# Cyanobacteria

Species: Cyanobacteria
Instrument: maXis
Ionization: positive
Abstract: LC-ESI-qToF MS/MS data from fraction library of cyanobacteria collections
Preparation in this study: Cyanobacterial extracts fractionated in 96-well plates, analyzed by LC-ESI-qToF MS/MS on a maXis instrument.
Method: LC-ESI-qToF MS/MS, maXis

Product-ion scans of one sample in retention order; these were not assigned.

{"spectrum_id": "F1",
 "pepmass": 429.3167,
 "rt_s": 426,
 "peaks": [[133.071, 4], [148.016, 5], [159.116, 5], [186.083, 6], [188.106, 5], [198.940, 5], [205.016, 4], [221.135, 5], [226.042, 5], [226.954, 5], [232.128, 8], [247.102, 7], [259.112, 4], [324.318, 5], [324.852, 5], [329.189, 4], [343.224, 5], [344.173, 5], [346.840, 5], [350.877, 7], [355.801, 5], [359.211, 5], [363.657, 5], [379.160, 4], [382.867, 5], [389.716, 5], [424.470, 7], [429.318, 100]]}

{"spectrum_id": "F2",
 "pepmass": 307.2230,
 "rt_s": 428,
 "peaks": [[153.002, 5], [161.128, 5], [167.084, 5], [174.144, 4], [179.912, 4], [181.121, 5], [189.158, 4], [193.918, 6], [196.968, 6], [203.139, 5], [221.113, 6], [223.122, 5], [227.886, 5], [230.245, 5], [232.151, 5], [245.905, 5], [251.132, 4], [269.178, 5], [282.951, 5], [296.704, 5], [305.146, 9], [305.171, 19], [305.209, 10], [305.253, 6], [305.312, 4], [307.223, 100]]}

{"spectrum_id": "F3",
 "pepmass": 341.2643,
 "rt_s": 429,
 "peaks": [[106.080, 4], [115.090, 4], [133.061, 8], [133.100, 4], [176.057, 6], [196.890, 5], [207.106, 11], [240.825, 5], [242.927, 5], [249.177, 5], [251.066, 4], [261.221, 4], [263.190, 4], [283.145, 4], [285.121, 7], [299.160, 5], [310.902, 4], [339.124, 5], [339.264, 4], [341.265, 100]]}

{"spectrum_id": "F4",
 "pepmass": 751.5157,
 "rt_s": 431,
 "peaks": [[156.993, 6], [158.959, 5], [226.952, 5], [227.952, 5], [235.130, 5], [243.964, 6], [288.915, 5], [367.175, 6], [387.260, 6], [399.250, 4], [479.853, 5], [537.339, 4], [558.208, 5], [564.534, 6], [651.761, 5], [652.224, 5], [666.776, 6], [672.740, 6], [677.819, 5], [678.208, 5], [687.294, 4], [687.706, 5], [703.021, 4], [703.758, 6], [704.832, 5], [709.967, 5], [733.419, 5], [751.516, 100]]}

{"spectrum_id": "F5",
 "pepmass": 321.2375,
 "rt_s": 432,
 "peaks": [[58.924, 5], [96.085, 4], [98.071, 5], [99.967, 4], [108.055, 5], [149.094, 9], [163.117, 4], [173.101, 6], [185.112, 4], [209.108, 4], [215.780, 4], [220.945, 4], [221.110, 6], [231.170, 4], [256.182, 4], [260.038, 5], [266.172, 4], [267.073, 5], [273.178, 4], [277.119, 4], [277.911, 5], [280.695, 5], [288.136, 5], [291.162, 5], [298.960, 5], [301.215, 5], [319.222, 19], [321.240, 100]]}

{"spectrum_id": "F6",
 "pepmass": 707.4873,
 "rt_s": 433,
 "peaks": [[226.952, 10], [263.126, 10], [309.210, 6], [340.210, 6], [341.217, 10], [426.830, 7], [431.184, 6], [457.159, 7], [460.839, 6], [502.855, 6], [523.797, 7], [566.880, 6], [595.456, 6], [596.248, 7], [619.537, 6], [635.387, 6], [650.801, 6], [675.386, 7], [705.425, 6], [707.490, 100]]}

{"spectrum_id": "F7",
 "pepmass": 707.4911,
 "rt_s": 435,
 "peaks": [[158.963, 6], [159.085, 3], [226.957, 3], [299.147, 3], [354.169, 3], [361.265, 3], [362.923, 3], [387.198, 3], [389.186, 3], [411.271, 4], [455.268, 4], [543.837, 3], [545.416, 3], [546.789, 3], [569.100, 3], [573.258, 3], [583.785, 4], [596.924, 3], [602.764, 3], [606.631, 3], [613.218, 3], [619.479, 3], [636.150, 3], [651.488, 3], [668.047, 3], [673.366, 3], [705.475, 3], [707.492, 100]]}

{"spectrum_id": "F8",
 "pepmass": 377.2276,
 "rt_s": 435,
 "peaks": [[137.976, 8], [187.108, 9], [210.053, 7], [240.918, 7], [248.161, 8], [278.190, 7], [290.002, 7], [309.199, 7], [328.925, 7], [360.260, 7], [375.200, 7], [375.247, 12], [377.229, 100]]}

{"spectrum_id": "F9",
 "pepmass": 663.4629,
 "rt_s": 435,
 "peaks": [[277.199, 6], [291.156, 7], [313.125, 7], [329.178, 9], [359.210, 7], [377.214, 5], [378.227, 8], [384.172, 6], [424.847, 8], [496.290, 8], [579.216, 6], [597.776, 6], [600.065, 7], [610.776, 8], [615.003, 8], [644.460, 6], [663.463, 100]]}

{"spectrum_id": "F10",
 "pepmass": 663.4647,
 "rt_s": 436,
 "peaks": [[130.041, 4], [191.110, 3], [281.910, 3], [284.872, 3], [319.158, 4], [354.307, 3], [365.297, 3], [367.164, 3], [377.219, 3], [378.237, 4], [383.138, 3], [384.339, 3], [385.163, 3], [395.141, 3], [424.822, 4], [548.138, 5], [557.197, 3], [591.460, 4], [606.777, 4], [645.961, 3], [649.745, 3], [660.521, 3], [661.349, 3], [663.462, 100]]}

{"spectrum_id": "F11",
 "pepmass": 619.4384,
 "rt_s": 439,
 "peaks": [[121.118, 2], [161.130, 2], [210.145, 2], [218.149, 2], [223.134, 2], [238.121, 2], [262.140, 4], [291.187, 2], [311.264, 2], [317.209, 4], [321.238, 23], [322.242, 6], [323.222, 2], [324.120, 2], [336.958, 2], [353.102, 2], [362.193, 10], [363.192, 3], [416.864, 2], [450.811, 2], [474.202, 3], [534.200, 2], [549.020, 2], [567.283, 2], [584.169, 2], [616.392, 18], [617.394, 11], [619.441, 100]]}

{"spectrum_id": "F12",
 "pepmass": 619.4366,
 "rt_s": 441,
 "peaks": [[177.128, 3], [192.941, 2], [194.154, 2], [260.138, 2], [262.145, 5], [263.138, 2], [318.217, 2], [319.219, 2], [321.239, 22], [322.241, 9], [323.262, 2], [346.881, 3], [362.194, 6], [363.187, 4], [405.223, 2], [418.895, 2], [456.135, 2], [467.362, 2], [486.895, 2], [491.305, 3], [523.993, 2], [536.270, 3], [539.807, 2], [543.512, 2], [569.642, 2], [616.394, 24], [617.398, 18], [619.438, 100]]}

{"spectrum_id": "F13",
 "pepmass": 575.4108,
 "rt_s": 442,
 "peaks": [[155.089, 2], [159.126, 2], [164.863, 2], [226.949, 2], [261.276, 2], [272.129, 2], [275.211, 2], [277.142, 2], [277.172, 2], [277.195, 2], [293.214, 2], [301.172, 2], [310.145, 1], [319.227, 1], [323.218, 1], [338.909, 2], [371.168, 2], [395.379, 2], [447.249, 2], [474.796, 2], [493.774, 2], [501.790, 2], [506.827, 2], [507.127, 2], [514.845, 2], [565.871, 2], [573.237, 2], [575.413, 100]]}

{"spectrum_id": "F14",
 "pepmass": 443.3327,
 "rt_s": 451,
 "peaks": [[210.129, 3], [211.137, 3], [256.769, 3], [260.936, 3], [261.128, 3], [287.254, 3], [314.214, 3], [326.123, 3], [329.243, 3], [339.188, 3], [340.134, 3], [341.159, 3], [345.097, 3], [364.709, 3], [379.134, 3], [381.167, 3], [402.260, 4], [414.710, 3], [441.333, 4], [443.335, 100]]}

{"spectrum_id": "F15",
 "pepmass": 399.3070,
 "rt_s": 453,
 "peaks": [[101.025, 9], [133.995, 6], [161.130, 7], [184.074, 7], [203.105, 5], [213.119, 6], [221.114, 6], [240.918, 5], [260.716, 6], [262.919, 7], [276.967, 9], [296.738, 7], [306.127, 6], [321.239, 14], [322.245, 9], [332.196, 9], [339.873, 6], [348.016, 7], [355.166, 10], [377.252, 6], [397.229, 5], [399.307, 100]]}

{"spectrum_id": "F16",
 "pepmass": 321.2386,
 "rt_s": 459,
 "peaks": [[113.092, 4], [121.097, 4], [133.100, 15], [138.100, 4], [157.098, 4], [161.098, 4], [161.127, 6], [173.129, 5], [179.075, 5], [207.144, 5], [215.152, 4], [217.160, 4], [219.170, 13], [225.109, 4], [237.161, 5], [239.179, 7], [249.109, 6], [249.186, 6], [257.190, 10], [257.244, 4], [258.192, 7], [275.195, 26], [276.200, 9], [282.138, 4], [303.228, 6], [319.222, 40], [319.279, 5], [321.240, 100]]}

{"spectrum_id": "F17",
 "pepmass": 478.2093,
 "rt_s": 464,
 "peaks": [[111.084, 4], [136.995, 3], [168.991, 4], [177.125, 3], [203.102, 3], [227.952, 3], [249.162, 4], [253.086, 4], [276.937, 3], [279.833, 3], [291.183, 4], [307.243, 3], [334.657, 3], [362.886, 3], [375.773, 3], [379.393, 4], [385.312, 3], [397.348, 3], [402.283, 5], [409.191, 3], [412.908, 3], [445.267, 4], [450.431, 3], [455.272, 3], [475.399, 3], [476.212, 68], [476.547, 3], [478.211, 100]]}

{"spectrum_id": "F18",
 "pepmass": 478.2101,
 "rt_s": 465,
 "peaks": [[158.970, 3], [475.307, 2], [476.213, 98], [478.210, 100]]}

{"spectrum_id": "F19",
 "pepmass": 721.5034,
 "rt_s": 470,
 "peaks": [[262.171, 6], [312.882, 6], [329.203, 6], [335.295, 8], [337.228, 14], [338.262, 8], [359.212, 7], [385.254, 8], [426.251, 8], [462.842, 7], [478.219, 5], [598.253, 7], [626.797, 8], [655.747, 6], [666.201, 8], [688.438, 6], [713.930, 7], [719.461, 7], [719.600, 6], [721.505, 100]]}

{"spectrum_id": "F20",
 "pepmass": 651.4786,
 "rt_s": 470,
 "peaks": [[138.057, 6], [166.101, 15], [167.097, 6], [177.125, 9], [182.097, 6], [195.099, 8], [207.100, 11], [208.114, 8], [221.111, 6], [258.161, 8], [312.245, 6], [319.218, 6], [335.198, 20], [335.254, 7], [336.283, 6], [337.233, 100], [338.237, 30], [338.304, 6], [339.228, 6], [385.242, 6], [424.810, 6], [477.233, 7], [499.318, 6], [554.795, 6], [582.430, 6], [599.300, 6], [613.391, 7], [649.367, 6]]}

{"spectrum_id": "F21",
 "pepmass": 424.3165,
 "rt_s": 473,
 "peaks": [[152.060, 5], [176.033, 5], [211.012, 5], [232.165, 4], [233.165, 5], [238.158, 5], [257.187, 5], [262.103, 5], [267.163, 8], [276.172, 4], [285.171, 5], [285.179, 4], [287.168, 5], [303.182, 9], [304.190, 6], [337.236, 5], [369.330, 6], [385.101, 4], [424.316, 100]]}

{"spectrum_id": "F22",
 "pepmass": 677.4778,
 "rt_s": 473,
 "peaks": [[159.113, 5], [204.085, 5], [207.098, 4], [273.177, 6], [278.034, 5], [291.186, 5], [319.226, 7], [321.246, 7], [329.243, 6], [337.232, 4], [348.852, 6], [356.274, 5], [361.229, 13], [362.226, 5], [363.246, 7], [367.227, 4], [382.274, 5], [386.239, 5], [424.326, 6], [451.200, 5], [479.369, 5], [495.266, 6], [523.519, 5], [561.099, 5], [657.200, 5], [675.364, 3], [677.479, 100]]}

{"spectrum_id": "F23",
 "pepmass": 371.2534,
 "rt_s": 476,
 "peaks": [[122.058, 5], [129.968, 4], [139.011, 5], [141.934, 4], [156.949, 4], [207.104, 5], [235.211, 5], [244.077, 4], [263.126, 5], [273.151, 4], [273.180, 5], [274.181, 4], [275.204, 5], [285.171, 5], [290.141, 5], [303.178, 4], [308.213, 6], [323.157, 4], [328.236, 4], [329.691, 4], [331.225, 4], [345.203, 5], [346.165, 5], [350.277, 4], [359.259, 6], [364.169, 6], [369.239, 6], [371.252, 100]]}

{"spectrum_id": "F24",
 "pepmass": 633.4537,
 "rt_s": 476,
 "peaks": [[135.052, 5], [167.097, 5], [194.121, 4], [207.103, 9], [208.108, 4], [209.978, 5], [273.319, 5], [319.221, 41], [320.230, 13], [337.228, 11], [338.231, 8], [406.181, 5], [437.252, 4], [517.330, 6], [536.238, 4], [562.383, 4], [583.054, 5], [595.059, 5], [631.395, 4], [631.470, 3], [633.453, 100]]}

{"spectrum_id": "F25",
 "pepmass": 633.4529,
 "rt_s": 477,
 "peaks": [[158.959, 8], [214.840, 6], [218.923, 7], [226.941, 7], [239.059, 10], [247.130, 7], [258.110, 6], [274.916, 8], [282.272, 8], [308.070, 6], [319.221, 67], [320.220, 35], [334.180, 10], [335.196, 18], [335.248, 6], [336.180, 7], [337.240, 9], [338.231, 6], [353.851, 6], [362.935, 6], [372.853, 6], [377.213, 6], [430.928, 6], [498.287, 8], [501.259, 6], [566.127, 7], [630.379, 6], [633.455, 100]]}

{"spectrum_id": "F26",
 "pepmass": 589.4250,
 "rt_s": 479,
 "peaks": [[208.062, 3], [213.110, 2], [226.952, 5], [263.126, 2], [264.930, 3], [275.148, 4], [277.185, 3], [291.114, 3], [318.202, 3], [319.235, 2], [320.224, 3], [336.874, 4], [343.235, 3], [365.027, 3], [374.847, 2], [393.370, 2], [396.309, 3], [411.351, 3], [458.283, 3], [473.552, 2], [503.860, 3], [536.509, 2], [549.906, 3], [554.297, 3], [571.490, 2], [587.035, 3], [587.300, 3], [589.427, 100]]}

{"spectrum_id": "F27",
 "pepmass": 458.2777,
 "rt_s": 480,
 "peaks": [[114.093, 2], [184.909, 1], [188.098, 2], [201.000, 1], [204.134, 1], [261.163, 1], [263.119, 1], [264.085, 2], [282.248, 1], [298.878, 1], [303.210, 2], [331.243, 1], [333.710, 1], [342.888, 1], [345.410, 1], [349.655, 2], [376.254, 1], [381.726, 1], [397.141, 1], [397.872, 1], [413.251, 2], [419.234, 2], [423.760, 1], [441.796, 1], [444.074, 2], [456.231, 2], [456.265, 1], [458.278, 100]]}

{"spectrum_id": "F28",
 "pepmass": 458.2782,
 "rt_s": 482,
 "peaks": [[190.173, 4], [232.159, 5], [288.202, 4], [332.969, 4], [340.082, 5], [362.227, 4], [415.743, 6], [433.261, 4], [455.268, 4], [458.279, 100]]}

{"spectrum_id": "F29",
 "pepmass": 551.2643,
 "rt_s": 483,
 "peaks": [[175.110, 7], [226.951, 8], [235.125, 8], [288.917, 13], [342.852, 11], [377.897, 9], [399.235, 8], [410.202, 7], [412.855, 9], [422.238, 7], [424.830, 7], [435.246, 8], [441.018, 7], [444.314, 7], [460.229, 7], [461.230, 7], [463.214, 8], [465.227, 10], [471.194, 7], [486.877, 8], [488.301, 7], [492.510, 9], [500.947, 7], [522.276, 11], [534.268, 7], [536.247, 8], [549.323, 8], [551.262, 100]]}

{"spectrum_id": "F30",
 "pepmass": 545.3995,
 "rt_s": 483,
 "peaks": [[141.072, 2], [144.925, 2], [213.093, 2], [215.085, 2], [219.103, 2], [220.183, 2], [226.951, 3], [233.120, 2], [249.137, 2], [251.064, 2], [274.142, 2], [317.181, 3], [321.167, 2], [332.211, 2], [338.231, 2], [349.176, 3], [360.188, 2], [360.881, 2], [371.242, 2], [408.857, 2], [453.262, 2], [471.964, 2], [480.486, 3], [485.991, 2], [519.030, 2], [526.425, 2], [543.358, 2], [545.403, 100]]}

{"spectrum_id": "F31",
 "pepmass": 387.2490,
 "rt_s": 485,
 "peaks": [[143.084, 6], [164.100, 6], [171.112, 6], [181.080, 12], [217.117, 37], [218.126, 14], [221.110, 13], [257.152, 19], [258.158, 100], [259.159, 36], [260.168, 8], [265.193, 7], [275.160, 16], [290.148, 8], [299.159, 71], [300.168, 20], [307.267, 8], [316.168, 11], [318.216, 8], [329.242, 9], [355.196, 8], [357.142, 7], [358.275, 8], [364.708, 7], [369.240, 30], [385.233, 18], [385.278, 12], [387.250, 77]]}

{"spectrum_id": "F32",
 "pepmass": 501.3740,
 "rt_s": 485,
 "peaks": [[107.049, 6], [154.082, 6], [202.099, 7], [226.951, 10], [232.109, 7], [283.165, 5], [288.922, 6], [294.941, 8], [301.184, 5], [305.170, 6], [350.884, 5], [373.203, 6], [467.804, 6], [488.872, 7], [501.375, 100]]}

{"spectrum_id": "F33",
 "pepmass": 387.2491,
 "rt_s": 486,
 "peaks": [[161.080, 8], [181.083, 12], [203.099, 8], [205.111, 8], [217.118, 23], [218.118, 12], [257.141, 12], [258.158, 100], [259.160, 23], [261.141, 13], [273.144, 7], [275.159, 13], [286.305, 7], [287.159, 8], [288.120, 8], [290.148, 17], [299.160, 83], [300.165, 22], [301.167, 14], [319.220, 10], [344.718, 7], [348.873, 9], [368.370, 8], [369.237, 18], [370.242, 8], [385.176, 11], [385.229, 18], [387.248, 69]]}

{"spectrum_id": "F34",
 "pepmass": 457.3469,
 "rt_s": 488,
 "peaks": [[137.128, 3], [141.145, 4], [260.941, 4], [268.108, 3], [276.093, 3], [288.925, 3], [325.189, 4], [325.293, 5], [347.183, 4], [352.762, 3], [361.897, 3], [367.309, 4], [379.164, 3], [387.253, 3], [391.140, 3], [405.228, 3], [409.344, 3], [410.916, 3], [413.280, 3], [417.177, 3], [422.242, 3], [436.299, 3], [455.009, 3], [455.241, 4], [457.350, 100]]}

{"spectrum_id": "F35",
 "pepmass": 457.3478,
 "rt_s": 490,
 "peaks": [[172.881, 5], [214.010, 5], [262.136, 6], [274.881, 5], [293.211, 6], [329.265, 6], [344.860, 5], [348.767, 5], [357.229, 6], [388.245, 5], [396.817, 5], [407.193, 6], [432.827, 6], [454.840, 5], [455.224, 4], [455.315, 6], [457.351, 100]]}

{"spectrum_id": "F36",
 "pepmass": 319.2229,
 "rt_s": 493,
 "peaks": [[91.053, 3], [139.074, 3], [182.154, 3], [185.164, 2], [205.061, 3], [215.120, 3], [228.109, 3], [237.109, 3], [239.062, 2], [244.251, 3], [249.046, 2], [255.127, 2], [256.132, 3], [271.194, 3], [273.133, 2], [274.160, 2], [275.151, 2], [277.207, 4], [278.213, 3], [279.234, 2], [285.179, 3], [291.142, 3], [312.191, 3], [313.227, 3], [317.149, 7], [317.206, 2], [319.224, 100]]}

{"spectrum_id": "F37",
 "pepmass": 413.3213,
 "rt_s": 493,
 "peaks": [[80.057, 5], [121.099, 7], [162.135, 5], [219.094, 5], [233.123, 6], [253.157, 5], [299.202, 6], [300.207, 11], [337.269, 6], [345.237, 5], [371.174, 6], [393.237, 6], [393.288, 7], [411.300, 8], [413.323, 100]]}

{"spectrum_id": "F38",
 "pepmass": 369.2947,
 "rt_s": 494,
 "peaks": [[136.047, 8], [177.160, 9], [178.974, 8], [191.003, 8], [241.153, 9], [299.192, 39], [300.192, 9], [339.055, 9], [348.354, 10], [367.181, 13], [367.218, 8], [369.296, 100]]}

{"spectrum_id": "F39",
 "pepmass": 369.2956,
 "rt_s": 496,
 "peaks": [[147.066, 4], [181.102, 3], [205.101, 3], [207.095, 3], [213.114, 3], [239.130, 3], [245.079, 3], [281.176, 3], [291.213, 3], [293.174, 6], [298.851, 2], [299.199, 16], [301.209, 3], [311.194, 3], [319.221, 3], [320.900, 3], [326.152, 3], [331.258, 2], [337.858, 4], [348.228, 4], [350.272, 4], [355.065, 3], [367.186, 3], [367.227, 2], [367.294, 3], [369.297, 100]]}

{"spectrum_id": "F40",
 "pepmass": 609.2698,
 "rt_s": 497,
 "peaks": [[144.953, 3], [226.078, 4], [251.154, 3], [264.140, 4], [351.190, 3], [402.175, 3], [441.904, 3], [461.232, 4], [471.194, 3], [473.145, 4], [485.270, 4], [486.237, 7], [489.234, 4], [503.242, 9], [504.209, 3], [513.259, 3], [521.251, 6], [531.235, 9], [535.233, 5], [550.251, 7], [551.249, 7], [559.230, 5], [589.246, 4], [591.256, 7], [592.266, 5], [606.272, 4], [606.868, 4], [609.271, 100]]}

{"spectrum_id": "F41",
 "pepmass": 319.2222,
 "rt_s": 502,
 "peaks": [[65.028, 4], [158.912, 6], [181.102, 6], [234.197, 5], [241.187, 5], [242.933, 6], [257.117, 7], [259.073, 5], [259.122, 7], [276.169, 5], [280.136, 4], [285.172, 5], [299.212, 4], [300.228, 5], [301.064, 4], [303.203, 7], [304.270, 4], [307.937, 4], [308.189, 7], [317.140, 4], [319.224, 100]]}

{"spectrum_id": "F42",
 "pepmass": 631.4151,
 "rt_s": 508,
 "peaks": [[133.990, 6], [193.121, 4], [202.107, 6], [220.936, 5], [226.952, 14], [261.230, 6], [279.099, 5], [288.921, 5], [331.221, 4], [349.261, 5], [362.923, 8], [370.282, 5], [385.186, 5], [424.899, 8], [430.919, 11], [498.901, 5], [520.803, 4], [539.264, 4], [541.258, 4], [559.784, 5], [560.875, 6], [608.342, 4], [615.550, 4], [616.637, 5], [628.880, 4], [629.383, 6], [629.767, 6], [631.415, 100]]}

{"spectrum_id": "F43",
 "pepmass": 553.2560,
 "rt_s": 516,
 "peaks": [[159.965, 4], [265.835, 5], [285.239, 4], [299.195, 4], [374.219, 5], [391.821, 5], [404.850, 4], [405.167, 5], [418.862, 4], [419.180, 7], [421.203, 4], [437.218, 5], [437.830, 4], [461.113, 4], [463.874, 4], [483.348, 4], [497.856, 4], [518.312, 6], [520.854, 5], [533.287, 5], [537.021, 5], [542.844, 4], [549.981, 5], [550.615, 9], [550.980, 5], [551.290, 4], [551.499, 7], [553.257, 100]]}

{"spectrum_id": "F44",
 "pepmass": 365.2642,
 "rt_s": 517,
 "peaks": [[133.066, 6], [148.087, 5], [149.094, 12], [158.963, 9], [161.136, 5], [175.097, 5], [193.118, 5], [208.108, 6], [222.159, 23], [226.950, 8], [227.946, 5], [231.073, 5], [235.131, 8], [237.136, 8], [251.161, 16], [253.133, 5], [262.154, 9], [263.161, 100], [264.164, 10], [279.690, 5], [295.717, 5], [299.198, 10], [305.250, 5], [323.189, 5], [342.120, 5], [347.255, 19], [363.203, 8], [365.266, 79]]}

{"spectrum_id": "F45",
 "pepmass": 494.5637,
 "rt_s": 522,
 "peaks": [[212.097, 4], [218.914, 6], [220.942, 6], [223.026, 5], [226.950, 8], [241.927, 5], [264.160, 6], [270.302, 5], [287.155, 5], [288.921, 9], [313.205, 5], [320.218, 6], [349.186, 5], [356.910, 12], [359.255, 5], [362.927, 10], [385.261, 5], [395.881, 6], [428.851, 6], [448.687, 4], [449.213, 5], [450.213, 6], [486.893, 5], [492.312, 11], [492.355, 5], [492.408, 4], [492.563, 5], [494.563, 100]]}

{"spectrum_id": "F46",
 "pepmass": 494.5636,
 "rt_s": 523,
 "peaks": [[127.141, 7], [177.133, 10], [220.942, 10], [223.130, 7], [224.909, 7], [226.943, 7], [260.131, 8], [270.319, 8], [283.178, 15], [286.204, 8], [288.922, 8], [318.799, 7], [326.852, 7], [362.908, 10], [385.053, 7], [424.899, 7], [449.227, 8], [449.932, 8], [494.563, 100]]}

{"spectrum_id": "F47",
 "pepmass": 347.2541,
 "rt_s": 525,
 "peaks": [[158.922, 3], [160.038, 4], [162.934, 3], [187.073, 4], [215.035, 5], [218.128, 3], [237.918, 3], [252.918, 3], [262.883, 4], [300.877, 5], [301.226, 3], [305.239, 3], [308.713, 3], [311.162, 4], [313.367, 4], [320.892, 3], [322.255, 4], [323.242, 4], [329.170, 4], [331.177, 3], [345.234, 4], [347.254, 100]]}

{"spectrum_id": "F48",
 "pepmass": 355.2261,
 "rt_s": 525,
 "peaks": [[147.082, 7], [157.111, 6], [197.214, 6], [199.113, 5], [214.916, 9], [217.081, 7], [217.124, 6], [239.160, 9], [258.875, 6], [263.103, 8], [282.094, 6], [288.921, 14], [311.155, 6], [312.167, 7], [313.247, 6], [313.292, 13], [314.289, 6], [318.863, 6], [321.780, 8], [324.191, 6], [324.325, 12], [324.708, 6], [331.298, 10], [332.306, 6], [333.300, 8], [349.335, 7], [353.229, 7], [355.227, 100]]}

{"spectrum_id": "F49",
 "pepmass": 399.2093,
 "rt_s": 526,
 "peaks": [[121.968, 7], [146.119, 6], [153.073, 5], [161.128, 7], [211.047, 6], [259.243, 7], [262.933, 6], [299.237, 6], [302.880, 5], [305.198, 5], [374.254, 7], [397.281, 5], [397.377, 11], [399.210, 100]]}

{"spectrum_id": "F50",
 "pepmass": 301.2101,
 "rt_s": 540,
 "peaks": [[95.085, 2], [98.105, 2], [105.082, 2], [109.098, 1], [110.104, 2], [125.134, 2], [134.981, 2], [137.133, 1], [142.162, 2], [145.132, 1], [149.129, 1], [153.140, 2], [165.163, 3], [222.233, 2], [235.129, 3], [238.229, 2], [239.236, 6], [240.240, 8], [241.246, 5], [257.246, 9], [258.161, 1], [258.251, 29], [259.252, 8], [266.209, 2], [276.261, 10], [277.261, 2], [281.057, 2], [301.212, 100]]}

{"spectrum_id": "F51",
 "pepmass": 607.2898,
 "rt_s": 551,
 "peaks": [[264.130, 1], [327.226, 4], [329.226, 1], [434.232, 1], [435.244, 1], [447.216, 2], [459.236, 1], [460.219, 2], [461.230, 1], [496.488, 1], [505.226, 1], [507.268, 2], [517.260, 1], [520.232, 1], [521.084, 1], [533.253, 9], [534.257, 4], [535.267, 7], [536.265, 2], [548.655, 1], [550.256, 1], [563.637, 1], [572.514, 1], [578.244, 1], [579.260, 1], [579.277, 2], [605.432, 1], [607.290, 100]]}
